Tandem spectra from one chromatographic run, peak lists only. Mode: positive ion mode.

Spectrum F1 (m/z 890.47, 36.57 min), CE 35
strong (>30%): 690.39 872.48 873.47
medium (5-30%): 447.34 633.37 777.48 853.85 854.64 855.60 871.51

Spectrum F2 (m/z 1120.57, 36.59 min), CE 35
strong (>30%): 1007.72 1092.62 1102.54 1103.58
medium (5-30%): 878.59 989.75 991.52 1021.68 1085.17 1101.56

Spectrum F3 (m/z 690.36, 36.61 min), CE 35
strong (>30%): 655.45 672.26 673.41
medium (5-30%): 276.36 447.35 575.77 629.46 645.94 654.44 671.28

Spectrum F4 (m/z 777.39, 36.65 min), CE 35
strong (>30%): 633.42 758.88 759.52 760.45
medium (5-30%): 447.32 586.27 715.41 716.46 741.30 742.42

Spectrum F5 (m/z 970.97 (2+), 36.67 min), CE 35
strong (>30%): 840.20 848.69 878.43 896.64 905.21 954.28 1120.58
medium (5-30%): 950.37 991.54 1063.51

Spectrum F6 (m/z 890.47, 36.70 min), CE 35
strong (>30%): 690.39 872.45 873.47
medium (5-30%): 447.26 633.40 777.52 846.59 854.78 855.57 871.38

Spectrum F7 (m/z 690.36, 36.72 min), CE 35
strong (>30%): 655.47 672.30 673.42
medium (5-30%): 276.20 447.39 628.50 629.35 645.70 654.33 671.43

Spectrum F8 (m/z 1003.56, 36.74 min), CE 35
strong (>30%): 690.44 777.51 985.63 986.63
medium (5-30%): 447.33 633.39 759.49 967.67 968.57 984.68

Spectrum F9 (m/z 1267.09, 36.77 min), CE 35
strong (>30%): 1162.51 1179.58 1204.96 1226.91 1230.81 1232.61 1243.46 1246.13 1248.66 1249.61

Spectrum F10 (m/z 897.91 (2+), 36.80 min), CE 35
strong (>30%): 690.42 777.44 1000.43
medium (5-30%): 447.26 633.34 778.46 879.86 880.67 1018.39 1330.57

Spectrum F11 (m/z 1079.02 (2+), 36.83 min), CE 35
strong (>30%): 964.45 1193.48
medium (5-30%): 946.47 1041.60 1060.90 1061.66 1175.58 1176.50 1680.79 1880.89

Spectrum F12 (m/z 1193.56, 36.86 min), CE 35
strong (>30%): 1175.49 1176.54
medium (5-30%): 1061.35 1157.54 1158.56
weak (<5%): 795.40 894.47 981.32 992.44 1165.39

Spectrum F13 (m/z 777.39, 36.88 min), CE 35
strong (>30%): 759.35 760.47
medium (5-30%): 276.18 447.32 586.43 633.42 715.33 733.53 741.34 742.46

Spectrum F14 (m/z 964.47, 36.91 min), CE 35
strong (>30%): 389.24 488.20 670.31 785.53 802.44 871.42 872.42 889.41 946.58 947.60

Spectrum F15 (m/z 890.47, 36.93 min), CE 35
strong (>30%): 690.40 872.49 873.52
medium (5-30%): 447.33 633.42 777.37 854.65 855.59 871.02 871.69

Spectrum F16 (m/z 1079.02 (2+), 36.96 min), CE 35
strong (>30%): 964.46 1193.45
medium (5-30%): 946.62 1041.46 1060.89 1061.67 1175.57 1176.61 1680.72
weak (<5%): 1063.64

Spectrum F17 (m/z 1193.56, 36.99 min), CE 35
strong (>30%): 1175.57 1176.60
medium (5-30%): 1061.36 1157.55 1158.54 1174.96
weak (<5%): 981.65 992.49 1128.64 1165.40

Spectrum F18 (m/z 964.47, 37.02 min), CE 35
strong (>30%): 389.18 670.38 785.31 802.43 871.48 872.57 889.36 946.03 946.64 947.50

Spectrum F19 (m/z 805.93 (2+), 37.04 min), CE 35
strong (>30%): 357.22 599.98 787.06 787.77 788.55 1038.61 1198.63 1254.68
medium (5-30%): 789.57 1123.56

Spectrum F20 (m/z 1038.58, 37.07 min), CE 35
strong (>30%): 470.36 569.22 664.28 682.19 711.37 826.40 1019.73 1020.55
medium (5-30%): 452.29 779.38

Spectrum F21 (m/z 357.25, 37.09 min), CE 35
strong (>30%): 269.04 339.00
medium (5-30%): 147.14 183.11 211.23 266.88 313.05 320.85 329.08 340.04

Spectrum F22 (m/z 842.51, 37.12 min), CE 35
strong (>30%): 387.41 456.12 824.70 825.56
medium (5-30%): 357.12 438.23 485.39 555.26 569.28 823.73

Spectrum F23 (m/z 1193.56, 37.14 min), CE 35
strong (>30%): 1175.65 1176.62
medium (5-30%): 1061.36 1128.58 1148.59 1157.39 1158.51 1174.89
weak (<5%): 1129.86 1147.62

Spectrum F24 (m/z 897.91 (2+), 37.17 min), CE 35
strong (>30%): 690.40 777.43 1000.43
medium (5-30%): 447.20 778.47 879.84 880.65 1018.41 1087.45 1330.50

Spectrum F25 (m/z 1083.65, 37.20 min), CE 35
strong (>30%): 1065.91 1066.78
medium (5-30%): 387.44 1065.17
weak (<5%): 679.46 891.57 1039.53 1048.62 1062.24 1063.55

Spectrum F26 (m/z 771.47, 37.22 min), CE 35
strong (>30%): 387.42 669.31 753.22 754.36
medium (5-30%): 648.86 657.04 670.30 676.92 734.98 750.98

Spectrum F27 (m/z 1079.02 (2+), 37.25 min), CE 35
strong (>30%): 1034.36 1060.50 1061.36 1193.57
medium (5-30%): 964.43 1033.22 1047.05 1059.17 1059.88 1062.40

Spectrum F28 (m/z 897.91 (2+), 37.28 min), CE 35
strong (>30%): 690.46 777.46 880.19 1000.42
medium (5-30%): 447.30 633.37 798.49 869.35 1018.41 1330.53

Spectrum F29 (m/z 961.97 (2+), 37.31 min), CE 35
strong (>30%): 839.77 848.40 878.47 896.33 905.23 932.36 944.18 991.53 1045.47 1120.61

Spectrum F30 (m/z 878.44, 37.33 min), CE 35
strong (>30%): 765.38 850.55 860.44 861.45
medium (5-30%): 763.75 832.30 833.35 841.89 843.41 859.52

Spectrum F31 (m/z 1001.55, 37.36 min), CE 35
strong (>30%): 736.46 753.31 754.29 849.42 866.39 867.50 884.47 983.40
medium (5-30%): 795.43 984.47

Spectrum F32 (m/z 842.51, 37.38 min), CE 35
strong (>30%): 387.42 824.01 824.80 825.56
medium (5-30%): 456.28 719.88 727.72 797.77 806.16 821.61

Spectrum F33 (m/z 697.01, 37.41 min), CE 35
strong (>30%): 336.03 508.04 679.07
medium (5-30%): 356.02 561.02 574.00 582.99 661.18 676.63 678.21

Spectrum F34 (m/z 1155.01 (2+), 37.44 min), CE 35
strong (>30%): 964.49 1345.54
medium (5-30%): 946.52 1045.47 1074.07 1132.78 1137.43 1327.49 1328.58 1832.73

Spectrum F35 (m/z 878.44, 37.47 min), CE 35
strong (>30%): 765.60 850.64 859.60 860.45 861.47
medium (5-30%): 664.41 761.35 763.66 833.42 843.39

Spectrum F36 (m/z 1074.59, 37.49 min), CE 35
strong (>30%): 617.48 667.28 684.45 685.24 702.24 798.29 815.41 846.55 911.49 1056.46

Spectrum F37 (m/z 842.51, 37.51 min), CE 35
strong (>30%): 387.39 823.94 824.70 825.51
medium (5-30%): 456.27 555.39 728.19 796.55 797.53 806.05

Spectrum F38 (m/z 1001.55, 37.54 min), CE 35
strong (>30%): 753.32 849.34 866.32 982.96 983.66
medium (5-30%): 867.59 884.64 887.12 965.83 982.25

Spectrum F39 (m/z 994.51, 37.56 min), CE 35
strong (>30%): 966.66 976.61 977.54
medium (5-30%): 881.50 932.58 949.68 950.56 958.63 959.49 975.91

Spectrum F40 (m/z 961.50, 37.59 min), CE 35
strong (>30%): 589.22 617.40 667.33 685.23 702.18 798.44 815.33 846.56 944.59
medium (5-30%): 572.20

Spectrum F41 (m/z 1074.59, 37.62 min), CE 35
strong (>30%): 667.30 685.43 780.27 797.62 798.37 815.27 846.43 1056.57
medium (5-30%): 617.44 928.49

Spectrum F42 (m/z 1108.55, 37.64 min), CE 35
strong (>30%): 644.35 882.34 1090.72 1091.61
medium (5-30%): 627.35 763.39 823.49 1073.53 1080.54 1089.91

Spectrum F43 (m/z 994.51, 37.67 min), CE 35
strong (>30%): 966.43 975.87 976.67 977.56
medium (5-30%): 739.47 881.40 949.55 950.54 958.67 959.49

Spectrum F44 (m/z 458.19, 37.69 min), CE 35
strong (>30%): 345.07 415.18 430.07 440.14 441.12
medium (5-30%): 230.03 413.30 414.21 423.17 439.34

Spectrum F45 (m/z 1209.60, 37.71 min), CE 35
strong (>30%): 1165.76 1191.67 1192.69
medium (5-30%): 1108.61 1148.94 1164.85 1173.67 1174.48 1181.76 1191.00

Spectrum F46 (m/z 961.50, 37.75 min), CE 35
strong (>30%): 572.19 617.43 667.24 685.25 702.39 798.36 846.49 942.81 943.73 944.65

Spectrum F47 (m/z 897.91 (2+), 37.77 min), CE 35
strong (>30%): 690.38 777.47 880.27 1000.37
medium (5-30%): 447.39 633.44 798.42 879.62 1018.33 1330.54

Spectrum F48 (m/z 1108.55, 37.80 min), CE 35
strong (>30%): 644.30 882.51 1089.85 1090.86 1091.72
medium (5-30%): 627.43 763.45 1063.46 1073.56 1080.66

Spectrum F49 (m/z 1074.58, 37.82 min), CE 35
strong (>30%): 685.35 770.22 798.32 831.57 846.52 911.40 1029.69 1055.89 1056.72 1057.63

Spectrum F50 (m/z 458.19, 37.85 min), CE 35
strong (>30%): 345.12 415.06 430.19 440.10 441.24
medium (5-30%): 230.10 413.21 414.24 423.12 439.34

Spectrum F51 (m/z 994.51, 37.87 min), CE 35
strong (>30%): 966.59 976.46 977.48
medium (5-30%): 880.11 881.46 949.52 950.58 958.49 959.58 975.54

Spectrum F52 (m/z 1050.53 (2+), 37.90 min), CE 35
strong (>30%): 875.51 893.47 1032.71 1189.56 1207.45
medium (5-30%): 876.51 1007.47 1190.53 1208.70 1694.67

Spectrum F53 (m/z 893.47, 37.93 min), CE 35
strong (>30%): 875.56 876.51
medium (5-30%): 488.16 670.32 688.32 778.96 785.37 802.47 858.37 874.73

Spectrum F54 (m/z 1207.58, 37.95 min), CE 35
strong (>30%): 1188.93 1189.56 1190.59
medium (5-30%): 894.61 1075.53 1144.52 1161.96 1171.49 1172.58 1185.11

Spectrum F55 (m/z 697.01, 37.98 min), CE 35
strong (>30%): 336.06 508.00
medium (5-30%): 356.01 560.99 583.10 603.05 678.12 679.00 680.06
weak (<5%): 652.26

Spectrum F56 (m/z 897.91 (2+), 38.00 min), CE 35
strong (>30%): 690.40 777.42 880.27 1000.41
medium (5-30%): 447.34 633.34 691.44 778.52 798.47 881.21

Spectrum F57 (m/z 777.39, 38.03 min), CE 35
strong (>30%): 759.25 760.39
medium (5-30%): 447.12 633.40 655.04 662.92 733.44 741.61 756.88 758.28

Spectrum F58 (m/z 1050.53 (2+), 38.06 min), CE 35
strong (>30%): 875.52 893.46 1032.82 1189.62 1207.46
medium (5-30%): 935.79 1007.41 1033.67 1190.56 1193.50

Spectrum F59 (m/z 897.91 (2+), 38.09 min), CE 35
strong (>30%): 690.43 777.46 880.10 1000.36
medium (5-30%): 447.26 798.41 869.51 879.19 1018.35 1330.48

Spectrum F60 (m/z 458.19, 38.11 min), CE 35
strong (>30%): 344.95 415.17 430.14 439.99 441.22
medium (5-30%): 230.08 413.23 414.16 423.09 439.05

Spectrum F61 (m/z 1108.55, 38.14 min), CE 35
strong (>30%): 644.31 1090.51 1091.58
medium (5-30%): 465.25 627.38 882.38 994.65 1063.58 1080.54 1089.72

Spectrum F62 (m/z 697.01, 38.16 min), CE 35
strong (>30%): 336.09 508.03 678.97
medium (5-30%): 356.11 561.00 574.68 583.15 660.86 678.07 680.07

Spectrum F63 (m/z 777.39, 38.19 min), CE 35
strong (>30%): 759.03 759.81
medium (5-30%): 447.26 633.31 640.97 662.91 683.08 740.85 741.53 760.68

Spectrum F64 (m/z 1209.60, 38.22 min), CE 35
strong (>30%): 1190.45 1191.52
medium (5-30%): 1165.66 1172.62 1173.53 1174.59 1181.61 1192.66
weak (<5%): 1077.50 1147.65

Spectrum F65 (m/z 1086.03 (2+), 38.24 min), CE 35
strong (>30%): 964.48 1207.49
medium (5-30%): 946.50 963.85 1048.43 1067.74 1068.53 1189.49 1190.41 1694.71

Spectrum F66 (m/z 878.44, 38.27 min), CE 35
strong (>30%): 763.72 850.44 859.72 860.66 861.48
medium (5-30%): 764.96 765.59 833.23 841.81 843.57

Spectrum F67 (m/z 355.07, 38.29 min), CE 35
strong (>30%): 266.99 336.86
medium (5-30%): 284.88 291.10 311.08 339.05
weak (<5%): 314.06 327.08 335.11 338.00

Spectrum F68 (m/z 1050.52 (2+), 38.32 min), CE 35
strong (>30%): 891.50 893.44 1032.51 1033.45 1190.62 1207.50
medium (5-30%): 875.50 889.35 890.60 1189.78

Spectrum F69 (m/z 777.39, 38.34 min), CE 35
strong (>30%): 741.12 758.94 759.58 760.51
medium (5-30%): 633.32 655.00 662.89 733.38 756.72 758.22

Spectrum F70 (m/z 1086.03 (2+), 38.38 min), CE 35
strong (>30%): 964.43 1207.41
medium (5-30%): 946.53 1048.56 1067.92 1068.62 1189.56 1190.55 1694.75
weak (<5%): 1278.60

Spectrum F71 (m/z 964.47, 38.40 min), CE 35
strong (>30%): 389.16 488.21 670.30 785.53 802.34 871.47 872.40 889.47 946.42 947.60

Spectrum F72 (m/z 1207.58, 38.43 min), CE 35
strong (>30%): 1189.60 1190.59
medium (5-30%): 1171.58 1172.56 1179.54 1188.98
weak (<5%): 795.44 893.38 1075.30 1161.44

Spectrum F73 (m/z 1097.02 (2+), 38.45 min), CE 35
strong (>30%): 986.52 987.64 1078.61 1079.45 1229.57
medium (5-30%): 964.50 1074.87 1189.49 1190.48 1207.46

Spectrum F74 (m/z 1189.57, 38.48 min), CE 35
strong (>30%): 1145.67 1171.55 1172.65
medium (5-30%): 1074.71 1075.46 1153.02 1153.94 1157.79 1169.95 1170.70

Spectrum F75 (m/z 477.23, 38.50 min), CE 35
strong (>30%): 458.58 459.20
medium (5-30%): 277.07 382.94 384.08 402.30 433.02 440.90 449.19 460.17

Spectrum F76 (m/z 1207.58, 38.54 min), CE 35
strong (>30%): 1189.59 1190.60
medium (5-30%): 1075.41 1171.58 1172.70 1188.98
weak (<5%): 681.32 795.37 988.37 1006.57

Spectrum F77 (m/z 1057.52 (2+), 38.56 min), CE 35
strong (>30%): 907.37 1207.53
medium (5-30%): 889.49 890.46 938.91 1039.83 1189.53 1190.46 1694.63
weak (<5%): 893.42

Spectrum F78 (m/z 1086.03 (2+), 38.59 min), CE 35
strong (>30%): 964.48 1207.49
medium (5-30%): 946.43 1048.63 1067.39 1068.03 1068.83 1189.53 1190.58 1694.69

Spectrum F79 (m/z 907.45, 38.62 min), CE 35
strong (>30%): 389.10 488.24 670.31 688.28 785.47 802.38 888.44 889.37 890.53
medium (5-30%): 872.58

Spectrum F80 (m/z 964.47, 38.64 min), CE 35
strong (>30%): 389.17 488.19 670.31 785.44 802.37 871.43 872.45 889.51 946.39 947.48

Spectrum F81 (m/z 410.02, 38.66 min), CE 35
strong (>30%): 185.99 200.11 231.95 264.07 265.06 266.00 349.94 391.27 392.12
medium (5-30%): 393.07

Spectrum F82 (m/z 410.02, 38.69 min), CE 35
strong (>30%): 186.05 231.98 264.99 266.03 349.93 391.03 391.99
medium (5-30%): 200.09 263.99 393.09

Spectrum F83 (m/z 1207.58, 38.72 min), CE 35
strong (>30%): 1189.54 1190.52
medium (5-30%): 1171.52 1172.52
weak (<5%): 795.39 894.36 1007.30 1075.54 1076.54 1145.63

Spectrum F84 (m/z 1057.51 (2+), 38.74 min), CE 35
strong (>30%): 907.55 1039.54 1207.60
medium (5-30%): 889.44 906.94 939.10 1040.44 1189.65 1190.53 1694.86

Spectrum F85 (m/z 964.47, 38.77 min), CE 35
strong (>30%): 389.32 670.35 802.50 871.43 872.44 889.47 945.65 946.41 947.49
medium (5-30%): 928.25

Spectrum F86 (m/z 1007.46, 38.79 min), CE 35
strong (>30%): 989.51 990.56
medium (5-30%): 791.53 892.70 893.47 939.81 940.62 970.78 972.44 988.72

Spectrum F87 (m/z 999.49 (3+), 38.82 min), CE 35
strong (>30%): 932.69
medium (5-30%): 980.89 981.75 1398.62
weak (<5%): 884.77 927.01 954.75 975.82 978.90 982.55

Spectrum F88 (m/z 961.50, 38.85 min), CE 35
strong (>30%): 589.16 617.46 667.38 685.25 702.33 798.40 846.71 944.46
medium (5-30%): 572.22 657.40

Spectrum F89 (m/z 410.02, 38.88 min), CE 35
strong (>30%): 232.04 263.96 265.00 265.95 349.98 391.21 392.06
medium (5-30%): 183.95 186.04 200.07

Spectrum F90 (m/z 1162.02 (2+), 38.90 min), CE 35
strong (>30%): 964.56 1144.29 1359.45
medium (5-30%): 946.53 1124.57 1143.50 1341.56 1342.61 1846.73
weak (<5%): 1130.24

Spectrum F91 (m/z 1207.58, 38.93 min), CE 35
strong (>30%): 1189.44 1190.56
medium (5-30%): 1154.71 1171.52 1172.50
weak (<5%): 1006.57 1075.52 1146.37 1149.96 1186.73

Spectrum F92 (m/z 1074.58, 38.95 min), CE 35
strong (>30%): 617.47 667.30 685.33 770.39 798.35 815.33 846.66 911.47 928.22 1056.60

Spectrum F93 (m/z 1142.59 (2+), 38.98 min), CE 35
strong (>30%): 910.40 938.55 1029.38 1123.57 1124.63 1125.59 1346.84 1438.65 1818.81 1819.94

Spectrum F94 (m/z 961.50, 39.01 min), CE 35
strong (>30%): 572.11 589.24 617.52 667.44 685.15 702.33 798.27 846.59 943.37 944.59

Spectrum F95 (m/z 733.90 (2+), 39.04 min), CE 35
strong (>30%): 618.87 659.38 668.47 712.06 715.02 716.06
medium (5-30%): 609.92 654.43 711.29 1034.67

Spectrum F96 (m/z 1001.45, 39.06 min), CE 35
strong (>30%): 700.37
medium (5-30%): 683.41 933.88 983.61 984.52
weak (<5%): 682.42 922.55 957.49 967.44 982.74

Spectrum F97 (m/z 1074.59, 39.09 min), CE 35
strong (>30%): 685.21 798.13 846.56 1056.34
medium (5-30%): 815.48 831.63 959.81 1036.51 1055.35 1057.59

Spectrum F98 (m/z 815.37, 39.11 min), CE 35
strong (>30%): 700.42
medium (5-30%): 683.44 796.64 797.39 798.38
weak (<5%): 536.28 682.40 770.90 771.58 779.12

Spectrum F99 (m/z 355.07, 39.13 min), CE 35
strong (>30%): 267.02 337.04
medium (5-30%): 285.07 291.01 310.99 336.34 338.14
weak (<5%): 319.07 327.05 355.03

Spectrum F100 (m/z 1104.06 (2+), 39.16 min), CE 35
strong (>30%): 989.81 1038.97 1039.93 1047.86 1054.55 1055.22 1081.92 1086.71 1087.51 1090.31

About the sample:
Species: Homo sapiens
Instrument: Thermo LTQ XL
Study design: In-gel proteomic characterization of pooled exercise-induced sweat to deepen coverage of the sweat protein content. Pooled sweat was separated on two SDS-PAGE gels with different loading (peptide-based vs protein-based), and gel slices were analysed.
Preparation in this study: Sweat pooled, frozen, lyophilized; SDS-PAGE in 2 gels (175 ug peptides or 2 ug protein), slices excised, in-gel digested, reversed-phase nanoLC-MS/MS (Easy-Spray PepMap) on LTQ XL.
Method: gel loaded with 175ug_Peptide
Material: sweat
Treatment: exercise on treadmill
Fraction: gel slice 13
Study: The in-gel proteomic characterization of exercise-induced sweat - (part III)
